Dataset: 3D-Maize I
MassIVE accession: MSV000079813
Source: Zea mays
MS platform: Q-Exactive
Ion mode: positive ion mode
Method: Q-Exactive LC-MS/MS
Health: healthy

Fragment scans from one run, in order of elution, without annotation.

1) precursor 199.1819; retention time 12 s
vs [60-100%]: m/z 100.0772 / 199.1809
s [25-60%]: m/z 114.0564
m [5-25%]: m/z 81.0709 / 83.0866 / 95.0867 / 111.0450 / 111.1182 / 113.0617 / 117.1038 / 121.1028 / 155.0716 / 163.1495

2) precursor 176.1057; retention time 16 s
vs [60-100%]: m/z 135.0793 / 150.0550
s [25-60%]: m/z 82.0532 / 134.0731 / 176.1059
m [5-25%]: m/z 83.0613 / 88.0230 / 94.0540 / 95.0617 / 108.0699 / 135.0332
w [0-5%]: m/z 86.0249 / 93.0458 / 95.0503 / 116.0718 / 122.0610 / 161.0836

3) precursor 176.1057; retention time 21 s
vs [60-100%]: m/z 150.0551
s [25-60%]: m/z 134.0732 / 135.0794 / 176.1058
m [5-25%]: m/z 82.0532 / 83.0618 / 93.0462 / 94.0541 / 95.0505 / 95.0618 / 108.0697 / 122.0611
w [0-5%]: m/z 88.0228 / 120.0575 / 135.0329 / 136.0649 / 161.0831

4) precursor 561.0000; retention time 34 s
vs [60-100%]: m/z 186.9915 / 205.0020 / 248.9917
s [25-60%]: m/z 230.9815 / 386.9864 / 404.9975
m [5-25%]: m/z 161.0145 / 166.0880 / 267.0073 / 343.0028
w [0-5%]: m/z 120.0821 / 158.9980 / 168.9819 / 206.0081 / 212.9730 / 223.0148 / 249.9980 / 299.0127 / 387.9951 / 406.0085

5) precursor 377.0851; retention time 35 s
vs [60-100%]: m/z 120.0810 / 166.0864 / 222.0436 / 240.0544 / 377.0838
m [5-25%]: m/z 178.0539 / 186.9939 / 196.0672 / 205.0047 / 223.0492 / 334.0615 / 360.0433
w [0-5%]: m/z 125.0245 / 147.0458 / 163.0410 / 167.0913 / 171.0129 / 230.9854 / 231.0138 / 241.0604 / 248.9949 / 309.0917

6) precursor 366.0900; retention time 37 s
vs [60-100%]: m/z 120.0810 / 166.0866 / 185.0423 / 188.9275 / 204.0301
s [25-60%]: m/z 203.0556 / 282.9352
m [5-25%]: m/z 85.0296 / 93.8598 / 112.8977 / 158.0831 / 158.9985 / 188.0730 / 204.0101 / 221.8635 / 226.1423 / 229.0993 / 264.9226 / 307.9376 / 326.9249

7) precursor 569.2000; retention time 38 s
vs [60-100%]: m/z 120.0810 / 166.0862
m [5-25%]: m/z 167.0921 / 224.0555
w [0-5%]: m/z 121.0849 / 196.0630 / 242.0693

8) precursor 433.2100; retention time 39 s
vs [60-100%]: m/z 155.0703
s [25-60%]: m/z 433.2069
m [5-25%]: m/z 83.0506 / 111.0458 / 156.0738 / 173.0834 / 217.1106 / 389.1885
w [0-5%]: m/z 127.0771 / 129.0562 / 164.0357

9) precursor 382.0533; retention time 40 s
vs [60-100%]: m/z 120.0822 / 136.0627 / 220.1211
s [25-60%]: m/z 85.0291 / 86.9064 / 96.9376 / 166.0888 / 339.7734

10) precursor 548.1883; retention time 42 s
vs [60-100%]: m/z 188.0706
s [25-60%]: m/z 205.0972
m [5-25%]: m/z 146.0601 / 189.0768
w [0-5%]: m/z 159.0937 / 206.1037

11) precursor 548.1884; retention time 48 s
vs [60-100%]: m/z 188.0705
s [25-60%]: m/z 205.0970
m [5-25%]: m/z 146.0602 / 189.0739
w [0-5%]: m/z 118.0665 / 144.0827 / 206.1013

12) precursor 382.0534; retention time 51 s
vs [60-100%]: m/z 382.0530
w [0-5%]: m/z 136.8409 / 185.0442 / 221.0453 / 221.2531 / 257.1026 / 304.3671
